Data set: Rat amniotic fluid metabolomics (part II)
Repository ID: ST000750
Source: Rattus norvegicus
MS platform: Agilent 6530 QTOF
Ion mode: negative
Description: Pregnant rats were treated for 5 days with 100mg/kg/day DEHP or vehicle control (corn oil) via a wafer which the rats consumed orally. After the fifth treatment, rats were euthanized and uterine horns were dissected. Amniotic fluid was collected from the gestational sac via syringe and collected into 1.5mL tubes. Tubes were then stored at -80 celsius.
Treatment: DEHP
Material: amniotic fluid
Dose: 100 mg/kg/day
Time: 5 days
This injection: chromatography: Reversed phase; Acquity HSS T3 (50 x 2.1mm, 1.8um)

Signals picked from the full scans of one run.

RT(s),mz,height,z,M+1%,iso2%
1623,508.875,1.0e3,-,-,-
1623,859.691,2.1e3,1,50,-
1624,886.556,9.3e2,-,-,-
1625,860.695,1.2e3,1,39,-
1625,195.851,1.0e3,-,-,-
1625,172.871,9.5e2,-,-,-
1625,138.896,1.1e3,-,-,-
1625,270.849,9.1e2,-,-,-
1626,201.884,2.6e3,-,-,-
1626,232.915,1.4e3,-,-,-
1626,159.946,1.0e3,-,-,-
1627,202.862,1.2e3,-,-,-
1627,138.893,1.4e3,-,-,-
1628,201.882,2.4e3,-,-,-
1628,190.907,9.1e2,-,-,-
1628,287.836,1.8e3,1,26,-
1628,114.934,1.5e3,-,-,-
1628,300.903,1.2e3,-,-,-
1629,368.889,9.9e2,-,-,-
1630,190.905,9.7e2,-,-,-
1630,222.840,1.3e3,-,-,-
1630,352.918,1.0e3,-,-,-
1631,260.897,1.2e3,-,-,-
1631,846.662,2.2e3,-,-,-
1631,260.903,1.5e3,-,-,-
1632,856.688,2.3e3,1,76,-
1632,848.662,1.2e3,1,60,-
1632,942.633,3.0e3,1,74,31
1632,162.933,1.0e3,-,-,-
1632,228.875,9.9e2,-,-,-
1633,847.662,1.3e3,-,-,-
1633,174.880,1.0e3,-,-,-
1634,199.851,2.3e3,-,-,-
1635,232.911,1.5e3,-,-,-
1635,215.871,9.6e2,-,-,-
1636,465.304,1.4e3,1,44,-
1636,291.790,9.9e2,-,-,-
1636,291.786,1.1e3,-,-,-
1637,165.897,1.4e3,-,-,-
1637,228.878,9.3e2,-,-,-
1638,328.890,1.1e3,-,-,-
1638,192.926,9.4e2,-,-,-
1639,372.901,1.3e3,-,-,-
1639,174.876,9.3e2,-,-,-
1639,260.899,1.3e3,-,-,-
1639,346.899,1.0e3,-,-,-
1640,231.870,1.8e3,-,-,-
1640,166.924,1.8e3,-,-,-
1640,666.603,1.3e3,-,-,-
1640,885.551,1.3e3,-,-,-
1640,656.574,1.2e3,1,52,44
1640,271.837,1.0e3,-,-,-
1641,752.551,2.3e3,1,56,35
1641,207.922,1.1e3,-,-,-
1641,115.953,9.7e2,-,-,-
1641,282.882,9.2e2,-,-,-
1641,246.888,1.2e3,-,-,-
1642,222.843,1.2e3,-,-,-
1642,158.890,1.0e3,-,-,-
1643,218.959,1.7e3,-,-,-
1643,215.921,9.6e2,-,-,-
1643,172.870,9.2e2,-,-,-
1644,184.912,9.4e2,-,-,-
1644,298.860,1.5e3,-,-,-
1646,285.878,1.8e3,-,-,-
1646,218.958,1.4e3,-,-,-
1646,378.919,1.1e3,-,-,-
1647,440.888,1.3e3,-,-,-
1647,245.893,1.2e3,-,-,-
1647,137.893,1.3e3,-,-,-
1648,289.830,9.6e2,-,-,-
1648,198.864,9.4e2,-,-,-
1649,372.897,1.2e3,-,-,-
1649,184.908,9.5e2,-,-,-
1650,189.913,1.2e3,-,-,-
1651,508.873,1.1e3,-,-,-
1652,692.621,2.3e3,1,60,-
1652,682.591,2.7e3,1,58,40
1653,201.881,2.1e3,-,-,-
1654,684.592,1.3e3,1,45,-
1654,115.952,9.5e2,-,-,-
1654,967.004,9.0e2,-,-,-
1654,218.961,1.4e3,-,-,-
1654,269.840,1.2e3,-,-,-
1654,192.927,9.2e2,-,-,-
1655,260.901,1.5e3,-,-,-
1655,289.832,1.0e3,-,-,-
1655,173.925,2.0e3,-,-,-
1656,173.958,1.1e3,-,-,-
1656,198.865,9.8e2,-,-,-
1657,180.973,9.4e2,-,-,-
1657,368.888,9.2e2,-,-,-
1659,222.841,1.1e3,-,-,-
1659,201.883,2.5e3,-,-,-
1659,184.907,9.5e2,-,-,-
1660,102.937,4.2e3,-,-,-
1661,218.958,1.5e3,-,-,-
1661,346.902,9.8e2,-,-,-
1662,352.917,1.1e3,-,-,-
1662,190.903,1.0e3,-,-,-
1662,174.876,9.3e2,-,-,-
1663,414.891,1.2e3,-,-,-
1663,182.900,1.0e3,-,-,-
1664,149.919,1.1e3,-,-,-
1667,268.855,1.1e3,-,-,-
1667,138.894,1.5e3,-,-,-
1667,192.929,1.0e3,-,-,-
1668,173.928,3.3e3,-,-,-
1668,928.682,1.2e3,1,39,-
1668,271.836,1.1e3,-,-,-
1668,989.648,9.7e2,1,59,-
1669,115.921,3.6e3,-,-,-
1669,260.902,1.6e3,-,-,-
1669,195.849,1.1e3,-,-,-
1669,291.787,9.9e2,-,-,-
1669,995.666,9.9e2,1,55,-
1669,945.642,9.4e2,-,-,-
1669,927.680,2.0e3,-,-,-
1669,849.663,1.8e3,1,67,-
1669,195.812,1.4e3,-,-,-
1669,219.836,1.2e3,-,-,-
1669,328.888,1.1e3,-,-,-
1669,189.916,9.3e2,-,-,-
1670,372.901,1.4e3,-,-,-
1670,269.840,1.2e3,-,-,-
1670,159.947,1.1e3,-,-,-
1671,165.895,1.9e3,-,-,-
1671,851.664,1.1e3,-,-,-
1671,201.886,2.7e3,-,-,-
1671,508.874,1.0e3,-,-,-
1672,169.835,1.0e3,-,-,-
1672,184.907,1.1e3,-,-,-
1673,260.904,1.5e3,-,-,-
1673,778.566,1.4e3,1,52,-
1673,346.900,9.2e2,-,-,-
1675,149.919,1.1e3,-,-,-
1675,190.906,9.5e2,-,-,-
1675,248.964,1.6e3,-,-,-
1676,184.910,9.9e2,-,-,-
1676,246.888,1.2e3,-,-,-
1677,203.886,1.7e3,-,-,-
1677,189.911,1.0e3,-,-,-
1677,201.883,2.7e3,-,-,-
1678,102.939,4.1e3,-,-,-
1679,180.972,9.9e2,-,-,-
1680,158.893,1.1e3,-,-,-
1680,115.953,9.5e2,-,-,-
1681,289.832,1.0e3,-,-,-
1681,328.890,9.1e2,-,-,-
1681,420.905,9.6e2,-,-,-
1682,298.859,1.1e3,-,-,-
1682,215.873,1.0e3,-,-,-
1683,414.888,1.1e3,-,-,-
1684,249.844,1.6e3,-,-,-
1684,174.879,1.0e3,-,-,-
1684,256.236,9.1e2,-,-,-
1685,173.926,2.2e3,-,-,-
1685,219.837,9.6e2,-,-,-
1686,192.927,9.8e2,-,-,-
1686,346.898,9.4e2,-,-,-
1687,218.961,1.3e3,-,-,-
1687,796.582,9.5e2,-,-,-
1687,189.915,9.8e2,-,-,-
1688,372.901,1.3e3,-,-,-
1688,222.840,1.1e3,-,-,-
1689,300.900,1.0e3,-,-,-
1689,115.953,9.2e2,-,-,-
1689,285.878,1.5e3,-,-,-
1690,260.901,1.5e3,-,-,-
1690,184.910,1.0e3,-,-,-
1692,173.929,2.4e3,-,-,-
1692,278.908,1.0e3,-,-,-
1693,780.583,1.3e3,-,-,-
1693,766.570,9.1e2,1,61,-
1694,173.926,2.2e3,-,-,-
1694,482.877,1.0e3,-,-,-
1695,102.953,3.0e3,-,-,-
1695,137.894,1.2e3,-,-,-
1695,138.898,9.4e2,-,-,-
1695,417.241,2.4e3,-,-,-
1695,201.880,2.2e3,-,-,-
1697,195.850,9.7e2,-,-,-
1698,102.933,3.7e3,-,-,-
1698,256.235,9.3e2,-,-,-
1700,192.928,1.1e3,-,-,-
1701,248.964,1.5e3,-,-,-
1701,190.906,1.0e3,-,-,-
1701,158.894,9.6e2,-,-,-
1702,231.871,1.2e3,-,-,-
1703,287.836,1.4e3,-,-,-
1703,245.891,1.0e3,-,-,-
1703,173.928,2.3e3,-,-,-
1704,285.879,1.6e3,-,-,-
1704,298.862,1.1e3,-,-,-
1704,115.953,9.7e2,-,-,-
1704,231.868,1.4e3,-,-,-
1704,189.914,9.8e2,-,-,-
1705,352.918,1.1e3,-,-,-
1706,222.841,1.1e3,-,-,-
1707,138.894,1.3e3,-,-,-
